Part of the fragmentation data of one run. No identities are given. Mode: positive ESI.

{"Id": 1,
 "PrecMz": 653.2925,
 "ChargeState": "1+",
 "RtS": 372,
 "mzs": [77.0929,82.9520,98.9290,184.0618,251.1020,277.1039,351.1772,370.7059,394.1024,414.1647,415.4688,431.5186,441.7304,505.6922,653.2918],
 "intensities": [0.04,0.06,0.05,0.05,0.28,0.35,0.52,0.05,0.05,0.30,0.06,0.05,0.05,0.05,1.00]}

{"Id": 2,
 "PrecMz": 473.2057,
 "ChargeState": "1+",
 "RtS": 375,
 "mzs": [82.9490,83.8973,113.0007,124.8620,158.9964,205.0018,237.0277,265.0226,334.4149,390.3877,427.1992,445.2107,473.2091],
 "intensities": [0.05,0.04,0.04,0.05,0.19,0.09,0.06,0.12,0.11,0.05,1.00,0.09,0.17]}

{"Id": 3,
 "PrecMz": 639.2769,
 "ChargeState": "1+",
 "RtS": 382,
 "mzs": [83.0000,111.0816,166.8659,178.8713,189.0521,386.1301,639.2759],
 "intensities": [0.03,0.03,0.03,0.03,0.13,0.07,1.00]}

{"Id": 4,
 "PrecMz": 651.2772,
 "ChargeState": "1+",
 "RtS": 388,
 "mzs": [61.9059,82.9354,231.0987,240.2850,293.9948,309.1762,310.8293,316.2216,327.1396,342.3390,412.1473,422.3816,479.9865,651.2756],
 "intensities": [0.03,0.05,0.13,0.03,0.04,0.04,0.04,0.04,0.04,0.04,0.07,0.04,0.04,1.00]}

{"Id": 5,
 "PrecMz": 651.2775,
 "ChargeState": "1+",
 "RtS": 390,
 "mzs": [59.0699,231.0990,246.8000,307.9091,385.2548,422.4236,651.2761],
 "intensities": [0.02,0.15,0.03,0.03,0.03,0.03,1.00]}

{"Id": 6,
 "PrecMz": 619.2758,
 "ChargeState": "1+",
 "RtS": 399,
 "mzs": [82.9557,113.8603,118.1558,179.9217,235.1082,261.0860,287.1006,301.1160,313.0805,362.1978,398.1693,406.1750,422.4435,434.1713,450.1640,452.1807,454.1905,464.1730,482.1912,571.2560,589.2649,619.2737],
 "intensities": [0.02,0.02,0.02,0.02,0.02,0.38,0.03,0.13,0.07,0.02,0.12,0.05,0.03,0.26,0.05,1.00,0.03,0.03,0.22,0.07,0.25,0.23]}

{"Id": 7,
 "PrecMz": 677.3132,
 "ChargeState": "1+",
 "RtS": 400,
 "mzs": [51.0321,82.8804,98.9797,191.0116,531.1783,549.1920,603.2378,677.3151],
 "intensities": [0.03,0.04,0.04,0.05,0.05,1.00,0.05,0.83]}

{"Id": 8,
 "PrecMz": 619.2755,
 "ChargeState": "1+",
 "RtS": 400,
 "mzs": [53.0551,82.9490,92.8885,156.1683,261.0862,287.1030,301.1179,313.0819,398.1693,422.4174,426.2002,434.1707,450.1633,452.1809,482.1922,550.3005,571.2551,589.2646,619.2773],
 "intensities": [0.02,0.02,0.02,0.02,0.37,0.05,0.08,0.12,0.14,0.04,0.04,0.25,0.05,1.00,0.21,0.03,0.07,0.24,0.25]}

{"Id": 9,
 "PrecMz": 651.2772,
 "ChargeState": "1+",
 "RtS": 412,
 "mzs": [175.0364,309.7175,586.7540,651.2761],
 "intensities": [0.11,0.10,0.08,1.00]}

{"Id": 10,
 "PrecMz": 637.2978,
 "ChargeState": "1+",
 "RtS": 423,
 "mzs": [70.0250,236.7379,312.1187,397.1461,637.2969],
 "intensities": [0.07,0.07,0.07,0.07,1.00]}

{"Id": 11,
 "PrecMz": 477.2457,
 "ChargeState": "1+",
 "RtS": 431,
 "mzs": [61.9187,73.9397,75.9947,82.9441,135.8960,349.1267,387.8105,477.2449],
 "intensities": [0.02,0.03,0.02,0.04,0.03,0.16,0.03,1.00]}

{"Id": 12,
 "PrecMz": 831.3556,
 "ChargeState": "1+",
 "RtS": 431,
 "mzs": [82.9353,82.9403,93.0131,140.0705,159.0405,472.4151,563.8891,670.4573,746.4603,831.3564],
 "intensities": [0.11,0.06,0.07,0.06,0.07,0.07,0.08,0.10,0.14,1.00]}

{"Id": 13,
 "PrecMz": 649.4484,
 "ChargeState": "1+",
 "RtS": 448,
 "mzs": [59.0499,104.8642,131.1065,163.1112,177.0880,193.1192,207.0985,223.1297,253.1401,253.1669,269.1712,283.1501,299.1818,306.8941,330.6537,369.2254,503.9124,509.2796,533.4438],
 "intensities": [0.04,0.01,0.06,0.02,0.92,0.34,0.50,1.00,0.66,0.02,0.09,0.04,0.10,0.02,0.01,0.04,0.02,0.02,0.02]}

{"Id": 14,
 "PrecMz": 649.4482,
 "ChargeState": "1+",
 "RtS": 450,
 "mzs": [59.0498,131.1066,177.0880,179.1036,193.1194,207.0985,223.1298,239.1619,251.1246,253.1402,267.1559,269.1713,283.1510,293.1722,297.1662,299.1824,317.1931,339.2136,369.2246],
 "intensities": [0.03,0.05,0.88,0.01,0.33,0.51,1.00,0.01,0.03,0.65,0.01,0.08,0.05,0.01,0.02,0.09,0.01,0.03,0.04]}

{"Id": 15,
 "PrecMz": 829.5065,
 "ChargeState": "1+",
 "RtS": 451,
 "mzs": [153.9435,293.1052,316.9651,318.3390,333.2041,519.2912,551.2822,591.3157,661.3815,701.4192,703.4009,743.4337,746.5021,759.3179,783.4606,811.8261,829.5016],
 "intensities": [0.06,0.06,0.06,0.07,0.09,0.39,0.14,0.08,0.09,0.08,0.15,0.15,0.12,0.06,0.62,0.07,1.00]}

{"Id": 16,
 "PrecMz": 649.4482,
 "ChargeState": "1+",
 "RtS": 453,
 "mzs": [59.0499,131.1065,177.0880,179.1036,193.1193,207.0984,223.1297,239.1611,251.1239,253.1401,267.1548,269.1714,283.1507,293.1715,297.1666,299.1821,307.1876,337.1983,339.2123,369.2245],
 "intensities": [0.03,0.05,0.97,0.01,0.35,0.57,1.00,0.01,0.03,0.61,0.01,0.09,0.04,0.01,0.02,0.09,0.01,0.01,0.03,0.05]}

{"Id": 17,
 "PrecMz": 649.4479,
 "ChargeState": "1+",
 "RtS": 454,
 "mzs": [59.0497,131.1066,177.0880,179.1040,193.1193,207.0985,223.1297,251.1242,253.1402,267.1553,269.1720,283.1501,293.1709,297.1654,299.1822,309.2018,337.1982,339.2137,369.2237],
 "intensities": [0.03,0.05,0.95,0.01,0.38,0.56,1.00,0.03,0.62,0.02,0.07,0.04,0.02,0.02,0.07,0.01,0.01,0.02,0.06]}

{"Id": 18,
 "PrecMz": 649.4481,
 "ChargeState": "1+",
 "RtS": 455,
 "mzs": [59.0498,131.1067,177.0880,193.1193,207.0985,223.1297,251.1261,253.1402,267.1561,269.1711,283.1495,297.1671,299.1823,339.2128,369.2223,499.3203],
 "intensities": [0.03,0.06,1.00,0.36,0.56,0.95,0.02,0.55,0.02,0.06,0.03,0.02,0.07,0.02,0.07,0.01]}

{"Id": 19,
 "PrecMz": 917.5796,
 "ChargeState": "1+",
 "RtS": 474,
 "mzs": [480.2505,503.2432,517.2197,520.2449,521.2515,547.2316,551.2582,552.2757,561.2093,565.2437,579.2602,580.2673,589.2458,606.2447,607.2546,621.2324,638.2666,639.2802,799.5501,858.5573,885.5502,917.5713],
 "intensities": [0.04,0.22,0.04,0.05,0.15,0.13,0.06,0.24,0.03,0.35,0.74,0.09,0.10,0.17,0.50,0.13,0.04,1.00,0.09,0.06,0.43,0.54]}

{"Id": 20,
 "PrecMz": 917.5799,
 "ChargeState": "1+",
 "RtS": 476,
 "mzs": [480.2495,503.2447,520.2448,521.2543,547.2338,551.2730,552.2766,565.2427,579.2608,580.2700,589.2386,606.2470,607.2544,621.2330,638.2587,639.2808,746.4849,799.5499,858.5620,885.5508,899.5294,917.5719],
 "intensities": [0.05,0.23,0.04,0.14,0.12,0.07,0.26,0.38,0.70,0.10,0.06,0.20,0.52,0.16,0.03,1.00,0.03,0.08,0.05,0.43,0.04,0.55]}

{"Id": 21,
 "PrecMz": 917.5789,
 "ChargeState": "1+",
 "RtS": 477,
 "mzs": [465.2295,503.2426,517.2205,520.2451,521.2545,547.2343,551.2746,552.2769,565.2435,579.2604,580.2686,589.2474,606.2466,607.2543,621.2328,638.2667,639.2809,799.5533,858.5601,885.5521,899.5235,917.5712],
 "intensities": [0.04,0.25,0.03,0.04,0.13,0.11,0.07,0.24,0.34,0.66,0.11,0.06,0.18,0.48,0.13,0.05,1.00,0.10,0.06,0.45,0.04,0.54]}

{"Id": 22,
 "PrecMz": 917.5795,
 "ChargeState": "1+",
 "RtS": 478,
 "mzs": [480.2516,503.2428,517.2228,520.2441,521.2533,534.2231,547.2291,551.2609,552.2766,565.2436,579.2603,580.2686,589.2469,606.2465,607.2543,621.2288,638.2620,639.2809,799.5510,858.5624,885.5495,917.5732],
 "intensities": [0.04,0.26,0.04,0.06,0.14,0.04,0.11,0.05,0.25,0.40,0.63,0.10,0.09,0.22,0.50,0.08,0.04,1.00,0.12,0.06,0.47,0.53]}

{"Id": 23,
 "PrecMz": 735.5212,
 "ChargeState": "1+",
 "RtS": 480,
 "mzs": [59.0498,131.1065,177.0880,179.1041,184.0731,185.0762,193.1193,207.0985,209.1503,223.1297,239.1609,253.1402,267.1549,269.1714,297.1654,303.2307,309.2030,319.2265,320.2293,339.2149,369.2244,455.2967],
 "intensities": [0.05,0.06,0.81,0.02,0.17,0.03,0.73,0.22,0.03,1.00,0.07,0.28,0.03,0.18,0.02,0.02,0.03,0.04,0.03,0.03,0.02,0.02]}

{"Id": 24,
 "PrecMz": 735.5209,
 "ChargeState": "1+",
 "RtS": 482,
 "mzs": [59.0498,131.1066,177.0880,184.0730,185.0759,193.1193,207.0984,209.1506,223.1297,239.1605,253.1401,267.1552,269.1713,303.2316,307.1863,309.2044,319.2265,320.2291,339.2124,369.2225,455.2967,735.5215],
 "intensities": [0.04,0.07,0.77,0.16,0.02,0.76,0.21,0.04,1.00,0.05,0.23,0.03,0.13,0.02,0.02,0.02,0.02,0.02,0.04,0.02,0.02,0.02]}

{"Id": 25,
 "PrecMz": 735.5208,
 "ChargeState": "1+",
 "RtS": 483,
 "mzs": [59.0499,131.1067,177.0881,179.1039,184.0731,185.0762,193.1194,207.0986,209.1504,223.1298,239.1604,251.1253,253.1403,267.1562,269.1718,297.1671,309.2039,319.2263,320.2300,339.2139,369.2237,735.5149],
 "intensities": [0.04,0.05,0.77,0.02,0.17,0.02,0.71,0.21,0.04,1.00,0.06,0.02,0.18,0.02,0.12,0.02,0.02,0.03,0.04,0.03,0.02,0.04]}

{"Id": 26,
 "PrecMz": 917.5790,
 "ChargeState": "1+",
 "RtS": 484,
 "mzs": [477.2643,480.2505,503.2431,520.2469,521.2548,547.2327,551.2731,552.2758,565.2437,579.2605,580.2682,589.2410,595.2615,606.2459,607.2546,621.2307,638.2621,639.2810,799.5491,858.5565,885.5510,917.5723],
 "intensities": [0.03,0.04,0.22,0.06,0.14,0.10,0.06,0.26,0.33,0.66,0.11,0.06,0.03,0.20,0.44,0.11,0.04,1.00,0.07,0.06,0.41,0.52]}

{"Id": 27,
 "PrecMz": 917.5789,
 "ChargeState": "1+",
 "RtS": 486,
 "mzs": [465.2265,480.2506,503.2426,520.2445,521.2520,547.2347,551.2693,552.2756,565.2438,579.2605,580.2658,589.2382,606.2453,607.2540,621.2363,638.2603,639.2808,799.5466,858.5568,885.5494,899.5364,917.5743],
 "intensities": [0.03,0.06,0.26,0.04,0.16,0.10,0.08,0.25,0.35,0.70,0.13,0.06,0.20,0.50,0.08,0.04,1.00,0.11,0.06,0.47,0.04,0.54]}

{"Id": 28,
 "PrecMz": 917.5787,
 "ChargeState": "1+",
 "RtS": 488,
 "mzs": [465.2260,480.2488,503.2430,517.2222,520.2430,521.2552,547.2322,551.2697,552.2765,561.2072,565.2441,579.2601,580.2730,606.2468,607.2540,621.2306,638.2527,639.2811,799.5476,858.5555,885.5497,917.5717],
 "intensities": [0.04,0.06,0.27,0.04,0.05,0.16,0.10,0.13,0.23,0.04,0.36,0.74,0.09,0.22,0.52,0.10,0.04,1.00,0.13,0.06,0.46,0.57]}

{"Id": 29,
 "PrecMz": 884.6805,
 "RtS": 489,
 "mzs": [187.0362,188.0395,453.3329,454.3362,495.3620,533.2162,545.2167,547.2330,562.2553,605.2377,606.2443,607.2521],
 "intensities": [0.59,0.11,1.00,1.00,0.01,0.02,0.04,0.02,0.01,0.05,0.04,0.01]}

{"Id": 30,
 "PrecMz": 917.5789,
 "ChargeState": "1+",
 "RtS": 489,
 "mzs": [480.2492,503.2428,520.2438,521.2543,547.2333,551.2704,552.2766,565.2431,579.2604,580.2662,589.2385,606.2464,607.2544,621.2308,638.2796,639.2806,799.5477,857.5463,858.5631,885.5511,899.5222,917.5718],
 "intensities": [0.05,0.23,0.04,0.15,0.11,0.10,0.24,0.34,0.67,0.08,0.06,0.17,0.44,0.09,0.07,1.00,0.10,0.03,0.07,0.43,0.03,0.56]}

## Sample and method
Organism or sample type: Thuja occidentalis
Acquired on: Orbitrap Fusion
Study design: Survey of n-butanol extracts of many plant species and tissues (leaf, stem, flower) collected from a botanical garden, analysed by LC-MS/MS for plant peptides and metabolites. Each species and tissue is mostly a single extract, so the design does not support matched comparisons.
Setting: botanical garden, adult live plants
Material: leaf
Title: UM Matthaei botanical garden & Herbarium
